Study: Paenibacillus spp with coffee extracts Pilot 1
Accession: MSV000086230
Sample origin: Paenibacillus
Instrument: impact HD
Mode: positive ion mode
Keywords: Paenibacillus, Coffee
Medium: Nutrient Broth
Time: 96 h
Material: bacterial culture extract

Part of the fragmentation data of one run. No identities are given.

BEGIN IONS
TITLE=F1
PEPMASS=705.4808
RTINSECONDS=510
705.4771 100
687.1360 70
686.8021 66
687.4720 41
663.4539 19
607.3932 18
551.3278 14
687.8049 14
701.8090 10
702.1472 9
END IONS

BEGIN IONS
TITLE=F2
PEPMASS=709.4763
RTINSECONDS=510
706.4844 100
706.1504 82
706.8197 66
707.1543 32
707.4839 14
687.1364 14
686.8028 12
687.4714 8
705.8140 7
709.4858 6
END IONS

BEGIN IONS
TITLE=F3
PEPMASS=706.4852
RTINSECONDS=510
706.4841 100
686.8041 9
687.1365 8
687.4727 5
551.3271 2
663.4529 2
687.8065 2
607.3915 2
438.2801 1
496.3226 1
END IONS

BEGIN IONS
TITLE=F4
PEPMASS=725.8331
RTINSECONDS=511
685.4374 100
686.4410 50
725.8310 17
687.4440 13
706.1482 10
706.4850 9
706.8195 6
724.2483 5
723.9976 3
705.8096 2
END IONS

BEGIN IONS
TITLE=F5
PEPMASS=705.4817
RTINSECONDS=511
705.4786 100
687.1357 47
686.8007 43
687.4718 17
663.4539 14
701.8098 9
687.8066 9
551.3284 9
607.3873 9
389.2401 9
END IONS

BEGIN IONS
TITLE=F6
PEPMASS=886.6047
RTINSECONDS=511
886.6047 100
884.1147 26
883.8649 15
883.6155 12
869.6053 12
869.3513 9
838.2369 9
884.3638 8
837.9111 8
706.4828 8
END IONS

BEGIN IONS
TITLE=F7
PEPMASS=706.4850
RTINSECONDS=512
706.4844 100
687.1392 5
686.8018 5
687.4746 2
607.3928 2
663.4558 1
551.3250 1
496.3248 1
447.2896 1
687.8059 1
END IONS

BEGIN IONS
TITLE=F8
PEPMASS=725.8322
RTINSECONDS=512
685.4371 100
686.4405 44
725.8325 28
706.1486 12
687.4436 12
706.4838 12
724.2468 7
706.8177 6
723.9976 4
707.1548 2
END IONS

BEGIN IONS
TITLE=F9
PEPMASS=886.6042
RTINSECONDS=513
886.6023 100
883.8656 26
884.1161 19
884.3680 16
869.3591 13
884.6172 11
706.1508 10
869.8574 9
883.6140 9
706.4816 8
END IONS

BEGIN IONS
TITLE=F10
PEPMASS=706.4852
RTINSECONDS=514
706.4844 100
687.1379 3
686.8051 2
687.4733 1
607.3892 1
663.4561 1
389.2426 1
551.3271 1
467.3023 1
175.1068 1
END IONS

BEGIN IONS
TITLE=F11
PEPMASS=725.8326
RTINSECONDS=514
685.4378 100
686.4423 49
725.8322 48
706.4842 17
706.1489 17
687.4440 12
706.8168 9
724.2454 8
723.9924 7
707.1528 5
END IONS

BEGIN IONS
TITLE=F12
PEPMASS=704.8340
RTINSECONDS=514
687.1373 100
686.8010 99
663.4564 96
389.2415 69
447.2854 65
409.2581 63
701.8101 61
467.3024 60
607.3918 58
701.4672 55
END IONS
